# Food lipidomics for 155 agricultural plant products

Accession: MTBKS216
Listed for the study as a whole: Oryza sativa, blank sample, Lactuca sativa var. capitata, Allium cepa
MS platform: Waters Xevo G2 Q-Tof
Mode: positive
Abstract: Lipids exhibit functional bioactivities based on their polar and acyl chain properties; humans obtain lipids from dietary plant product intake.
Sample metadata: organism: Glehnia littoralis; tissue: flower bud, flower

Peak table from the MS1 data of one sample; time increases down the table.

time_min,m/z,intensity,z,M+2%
6.44,785.679,4.0e2,-,-
6.44,1029.855,2.8e2,-,-
6.45,691.505,1.3e3,-,-
6.45,717.524,1.2e3,-,-
6.45,877.689,1.1e3,-,-
6.45,878.729,9.8e2,-,-
6.45,953.757,8.1e2,-,-
6.45,885.734,7.9e2,-,-
6.45,753.352,7.9e2,-,-
6.45,917.763,7.2e2,-,-
6.45,848.712,5.6e2,-,-
6.45,709.609,4.5e2,-,-
6.45,947.760,4.5e2,-,-
6.45,721.464,4.3e2,-,-
6.45,789.629,3.1e2,-,-
6.45,1028.815,3.0e2,-,-
6.45,647.456,1.1e3,-,-
6.45,873.725,1.1e3,-,-
6.45,445.363,7.4e2,-,-
6.45,889.777,6.6e2,-,-
6.45,125.107,4.6e2,-,-
6.45,1020.843,4.2e2,-,-
6.45,1003.830,3.9e2,-,-
6.45,841.661,3.7e2,-,-
6.45,909.705,3.4e2,-,-
6.45,982.811,2.9e2,-,-
6.45,301.220,2.7e2,-,-
6.45,841.697,2.7e2,-,-
6.46,692.519,1.2e3,-,-
6.46,750.616,9.3e2,-,-
6.46,753.342,9.3e2,-,-
6.46,1030.788,8.9e2,-,-
6.46,973.804,7.8e2,-,-
6.46,784.555,7.7e2,-,-
6.46,1024.824,5.7e2,-,-
6.46,898.740,5.3e2,-,-
6.46,723.501,4.9e2,-,-
6.46,114.092,4.1e2,-,-
6.46,896.697,3.2e2,-,-
6.46,919.737,3.1e2,-,-
6.46,199.168,2.9e2,-,-
6.46,911.734,2.5e2,-,-
6.46,169.135,8.7e2,-,-
6.46,1225.859,7.3e2,-,-
6.46,976.804,3.8e2,-,-
6.46,670.631,3.2e2,-,-
6.47,552.433,1.6e3,-,-
6.47,784.584,9.4e2,-,-
6.47,575.498,9.0e2,-,-
6.47,755.351,8.0e2,-,-
6.47,785.668,7.7e2,1,-
6.47,885.699,6.6e2,-,-
6.47,633.584,5.7e2,-,-
6.47,697.455,5.0e2,-,-
6.47,938.767,4.9e2,-,-
6.47,843.643,4.7e2,-,-
6.47,369.331,3.5e2,-,-
6.47,762.585,3.0e2,-,-
6.47,744.552,2.6e2,-,-
6.47,945.742,9.3e2,-,-
6.47,188.957,6.6e2,-,-
6.47,992.807,3.5e2,-,-
6.47,1025.819,3.5e2,-,-
6.47,338.346,3.4e2,-,-
6.47,673.557,2.6e2,-,-
6.47,1030.813,6.0e2,-,-
6.47,989.819,6.0e2,-,-
6.47,990.807,5.7e2,-,-
6.47,988.806,5.3e2,-,-
6.47,720.529,4.7e2,-,-
6.47,789.615,3.7e2,-,-
6.47,721.479,3.3e2,-,-
6.47,841.682,2.8e2,-,-
6.47,1028.862,2.6e2,-,-
6.48,888.752,1.9e3,1,-
6.48,933.790,1.4e3,-,-
6.48,931.811,7.7e2,-,-
6.48,929.798,5.5e2,-,-
6.48,847.687,5.3e2,-,-
6.48,878.745,4.3e2,-,-
6.48,782.629,4.2e2,-,-
6.48,701.508,4.2e2,-,-
6.48,774.601,4.1e2,-,-
6.48,395.373,3.0e2,-,-
6.48,947.794,9.4e2,-,-
6.48,974.794,8.5e2,-,-
6.48,844.686,7.3e2,-,-
6.48,719.461,7.1e2,-,-
6.48,873.567,6.7e2,-,-
6.48,897.737,6.2e2,-,-
6.48,171.151,5.5e2,-,-
6.48,203.039,5.1e2,-,-
6.48,837.709,4.6e2,-,-
6.48,911.751,4.5e2,-,-
6.48,780.558,4.4e2,-,-
6.48,906.746,3.6e2,-,-
6.49,1057.832,2.7e2,-,-
6.49,760.591,1.5e3,1,-
6.49,111.095,1.1e3,-,-
6.49,877.753,7.3e2,-,-
6.49,780.647,7.0e2,-,-
6.49,1462.955,6.5e2,-,-
6.49,848.732,4.7e2,-,-
6.49,1026.817,3.2e2,-,-
6.49,791.625,3.1e2,-,-
6.49,787.623,2.6e2,-,-
6.50,782.564,1.5e3,-,-
6.50,190.958,7.7e2,-,-
6.50,842.671,6.8e2,-,-
6.50,777.652,5.2e2,-,-
6.50,943.745,3.7e2,-,-
6.50,875.510,3.5e2,-,-
6.50,934.798,1.7e3,-,-
6.50,928.764,1.3e3,-,-
6.50,910.735,1.1e3,-,-
6.50,784.649,1.0e3,-,-
6.50,847.710,8.1e2,-,-
6.50,591.558,3.9e2,-,-
6.50,907.765,2.9e2,-,-
6.51,905.781,1.1e3,-,-
6.51,946.760,7.9e2,-,-
6.51,751.638,7.0e2,-,-
6.51,780.612,5.4e2,-,-
6.51,864.670,5.2e2,-,-
6.51,781.624,5.0e2,-,-
6.51,207.161,4.9e2,-,-
6.51,888.691,4.7e2,-,-
6.51,972.799,3.2e2,-,-
6.51,782.645,1.3e3,-,-
6.51,111.092,1.0e3,-,-
6.51,599.500,7.1e2,-,-
6.51,865.768,5.4e2,-,-
6.51,129.103,5.2e2,-,-
6.51,217.049,4.6e2,-,-
6.51,887.694,3.7e2,-,-
6.51,798.675,2.5e2,-,-
6.52,759.626,1.4e3,-,-
6.52,784.639,1.1e3,-,-
6.52,911.737,9.3e2,-,-
6.52,783.570,8.6e2,-,-
6.52,761.567,7.9e2,-,-
6.52,697.471,6.0e2,-,-
6.52,917.728,5.2e2,-,-
6.52,764.674,5.2e2,-,-
6.52,990.812,5.0e2,-,-
6.52,893.548,4.6e2,1,-
6.52,770.646,3.9e2,-,-
6.52,937.732,3.6e2,-,-
6.52,975.813,3.6e2,-,-
6.52,848.720,2.5e2,-,-
6.52,719.543,1.5e3,-,-
6.52,590.563,7.5e2,-,-
6.52,603.529,6.0e2,-,-
6.52,706.633,5.6e2,-,-
6.52,128.108,4.5e2,-,-
6.52,183.151,3.8e2,-,-
6.52,777.617,3.3e2,-,-
6.52,885.709,1.5e3,-,-
6.52,829.707,9.2e2,-,-
6.52,780.628,8.1e2,-,-
6.52,863.679,7.6e2,-,-
6.52,777.639,7.0e2,-,-
6.52,1462.982,5.7e2,-,-
6.52,829.666,4.2e2,-,-
6.52,601.514,4.0e2,-,-
6.52,766.622,3.1e2,-,-
6.52,982.800,2.9e2,-,-
6.53,750.625,1.6e3,-,-
6.53,149.024,1.1e3,-,-
6.53,873.524,8.0e2,1,-
6.53,896.686,7.8e2,-,-
6.53,774.261,5.9e2,-,-
6.53,780.568,5.3e2,-,-
6.53,991.797,4.6e2,-,-
6.53,735.673,4.5e2,-,-
6.53,828.648,3.6e2,-,-
6.53,803.617,3.2e2,-,-
6.53,916.766,1.5e3,-,-
6.53,890.746,1.1e3,-,-
6.53,759.570,1.1e3,-,-
6.53,772.270,9.5e2,-,-
6.53,954.729,8.4e2,-,-
6.53,715.499,7.6e2,-,-
6.53,301.220,6.6e2,-,-
6.53,950.788,6.5e2,-,-
6.53,842.658,5.2e2,-,-
6.53,934.808,4.2e2,-,-
6.54,773.267,1.0e3,-,-
6.54,934.770,9.1e2,-,-
6.54,865.736,5.6e2,-,-
6.54,771.640,4.5e2,-,-
6.54,736.681,4.0e2,-,-
6.54,719.485,3.1e2,-,-
6.54,984.797,2.8e2,-,-
6.54,170.133,1.0e3,-,-
6.54,864.754,8.4e2,-,-
6.54,699.579,6.9e2,-,-
6.54,427.377,6.7e2,-,-
6.54,673.472,5.3e2,-,-
6.54,798.662,5.1e2,-,-
6.54,862.692,4.9e2,-,-
6.54,786.609,4.8e2,-,-
6.54,920.736,4.1e2,-,-
6.54,576.499,4.0e2,-,-
6.54,708.594,3.5e2,-,-
6.55,933.801,1.4e3,-,-
6.55,170.129,1.3e3,-,-
6.55,692.515,1.1e3,-,-
6.55,456.510,7.7e2,-,-
6.55,982.759,7.0e2,-,-
6.55,879.737,7.0e2,-,-
6.55,895.700,5.8e2,-,-
6.55,788.628,3.0e2,-,-
6.56,898.749,7.2e2,-,-
6.56,897.733,6.5e2,-,-
6.56,981.778,6.5e2,-,-
6.56,896.719,5.7e2,-,-
6.56,873.688,5.5e2,-,-
6.56,338.343,4.6e2,-,-
6.56,167.034,3.3e2,-,-
6.57,955.802,1.9e3,-,-
6.57,188.961,9.1e2,-,-
6.57,992.794,2.8e2,-,-
6.57,898.771,2.8e2,-,-
6.58,942.806,6.9e2,-,-
6.58,547.504,6.8e2,-,-
6.58,945.810,6.4e2,-,-
6.58,190.958,6.3e2,-,-
6.58,785.585,6.1e2,-,-
6.58,935.789,4.7e2,-,-
6.58,787.603,3.9e2,-,-
6.58,1030.841,3.7e2,-,-
6.59,945.784,1.1e3,-,-
6.59,857.672,9.5e2,-,-
6.59,880.738,7.5e2,-,-
6.59,894.664,6.8e2,-,-
6.59,759.579,6.7e2,-,-
6.59,975.802,3.0e2,-,-
6.59,1006.872,2.9e2,-,-
6.59,946.798,1.1e3,-,-
6.59,1047.876,5.9e2,-,-
6.59,917.773,5.9e2,-,-
6.59,909.693,5.9e2,-,-
6.59,207.162,5.1e2,-,-
6.59,171.142,5.0e2,-,-
6.59,1020.837,4.3e2,1,-
6.59,908.767,3.3e2,-,-
6.60,784.571,7.1e2,-,-
6.60,553.434,5.4e2,-,-
6.60,739.629,4.8e2,-,-
6.60,853.719,4.6e2,-,-
6.60,907.782,4.5e2,-,-
6.60,784.657,3.5e2,-,-
6.61,929.790,1.4e3,-,-
6.61,919.768,1.0e3,-,-
6.61,738.634,9.2e2,-,-
6.61,169.134,8.2e2,-,-
6.61,1032.799,7.4e2,1,38
6.61,693.518,5.1e2,-,-
6.61,1007.821,4.0e2,-,-
6.61,938.750,3.9e2,-,-
6.62,397.377,1.3e3,-,-
6.62,760.572,9.3e2,-,-
6.62,983.783,7.2e2,1,-
6.62,974.795,4.8e2,-,-
6.62,114.090,2.8e2,-,-
6.63,872.586,9.6e2,-,-
6.63,188.961,9.4e2,-,-
6.63,170.132,8.3e2,-,-
6.63,951.772,5.8e2,-,-
6.63,1005.843,4.4e2,-,-
6.64,1200.857,1.6e3,1,25
6.64,1001.815,1.0e3,-,-
6.64,1024.797,2.6e2,-,-
6.66,865.678,1.6e3,1,-
6.66,929.765,1.5e3,-,-
6.66,397.384,1.3e3,-,-
6.66,873.725,1.2e3,-,-
6.66,853.706,1.0e3,-,-
6.66,759.569,9.6e2,-,-
6.66,719.549,8.4e2,-,-
6.66,1060.818,6.9e2,-,-
6.66,903.764,6.7e2,-,-
6.66,1000.813,6.4e2,-,-
6.66,949.774,6.3e2,-,-
6.66,139.122,4.3e2,-,-
6.66,1064.772,2.8e2,-,-
6.68,894.701,7.4e2,-,-
6.68,895.708,7.3e2,-,-
6.68,937.723,6.9e2,-,-
6.68,897.721,4.5e2,-,-
6.68,217.049,4.4e2,-,-
6.68,129.102,4.4e2,-,-
6.68,1009.822,2.6e2,-,-
6.69,1047.851,1.2e3,-,-
6.69,1046.852,1.1e3,-,-
6.69,947.778,9.4e2,-,-
6.69,951.691,7.2e2,1,-
6.69,874.771,4.6e2,-,-
6.69,695.462,3.7e2,-,-
6.69,151.127,3.4e2,-,-
6.69,1010.955,3.2e2,-,-
6.69,873.567,3.2e2,-,-
6.69,1001.778,2.7e2,-,-
6.71,935.726,1.9e3,-,-
6.71,910.747,1.1e3,1,-
6.71,959.807,1.0e3,-,-
6.71,717.517,8.0e2,-,-
6.71,876.757,7.6e2,-,-
6.71,784.581,7.1e2,-,-
6.71,787.613,6.7e2,-,-
6.71,139.126,3.5e2,-,-
6.71,183.148,3.5e2,-,-
6.71,167.033,2.6e2,-,-
6.73,1224.853,1.6e3,-,-
6.73,887.727,1.3e3,-,-
6.73,749.624,1.1e3,-,-
6.73,978.820,4.0e2,-,-
6.73,783.553,3.8e2,-,-
6.73,846.717,2.6e2,-,-
6.74,863.743,1.2e3,-,-
6.74,697.481,6.5e2,-,-
6.74,785.606,6.4e2,-,-
6.74,519.479,4.0e2,-,-
6.74,1002.794,3.7e2,-,-
6.74,977.823,3.2e2,-,-
6.75,1467.016,1.0e3,-,-
6.75,943.807,8.6e2,-,-
6.75,856.678,5.4e2,-,-
6.75,599.490,4.6e2,-,-
6.75,659.609,2.5e2,-,-
6.76,885.720,1.0e3,-,-
6.76,953.785,8.8e2,1,-
6.76,392.286,8.5e2,-,-
6.76,1226.847,7.9e2,1,-
6.76,427.375,5.8e2,-,-
6.76,1447.996,4.0e2,1,-
6.77,928.786,1.7e3,-,-
6.77,871.558,9.7e2,-,-
6.77,904.769,6.3e2,-,-
6.77,169.133,5.7e2,-,-
6.77,942.832,4.2e2,-,-
6.77,1031.878,4.2e2,-,-
6.77,183.147,3.7e2,-,-
6.77,736.675,3.6e2,-,-
6.77,987.811,3.5e2,-,-
6.77,1045.885,3.5e2,-,-
6.77,603.535,3.2e2,-,-
6.77,721.482,2.8e2,-,-
6.78,1464.981,1.8e3,-,-
6.78,760.581,9.7e2,1,-
6.78,111.094,8.6e2,-,-
6.78,904.794,8.4e2,-,-
6.78,1031.834,7.4e2,-,-
6.78,701.625,7.3e2,-,-
6.78,929.735,6.7e2,-,-
6.78,905.771,5.9e2,-,-
6.78,702.622,5.9e2,-,-
6.78,736.654,5.4e2,-,-
6.78,984.834,5.4e2,-,-
6.78,1447.946,5.0e2,-,-
6.78,783.576,4.9e2,-,-
6.78,944.851,4.8e2,-,-
6.78,693.529,4.6e2,-,-
6.78,421.381,3.8e2,-,-
6.78,279.156,3.3e2,-,-
6.78,217.054,3.2e2,-,-
6.79,575.505,1.0e3,-,-
6.79,429.375,6.3e2,-,-
6.79,894.718,5.6e2,-,-
6.79,920.755,5.5e2,-,-
6.79,1226.871,5.0e2,-,-
6.79,985.821,5.0e2,-,-
6.79,1221.962,4.8e2,-,-
6.79,1033.887,4.0e2,-,-
6.79,203.032,3.3e2,-,-
6.79,699.500,3.0e2,-,-
6.80,862.678,5.9e2,-,-
6.80,128.104,4.3e2,-,-
6.80,1005.839,3.9e2,-,-
6.80,673.481,3.4e2,-,-
6.80,711.656,3.0e2,-,-
6.81,760.570,6.0e2,-,-
6.81,911.730,6.0e2,-,-
6.81,749.624,4.7e2,-,-
6.81,941.806,4.4e2,-,-
6.81,855.740,3.3e2,-,-
6.81,338.342,3.1e2,-,-
6.82,921.739,1.4e3,-,-
6.82,871.572,7.8e2,-,-
6.82,190.959,7.1e2,-,-
6.82,1018.860,6.8e2,-,-
6.82,872.589,6.3e2,-,-
6.82,896.719,4.2e2,-,-
6.82,780.546,3.5e2,-,-
6.82,896.757,3.0e2,-,-
6.83,718.529,1.6e3,-,-
6.83,125.108,6.9e2,-,-
6.83,723.493,4.4e2,-,-
6.83,936.740,4.2e2,-,-
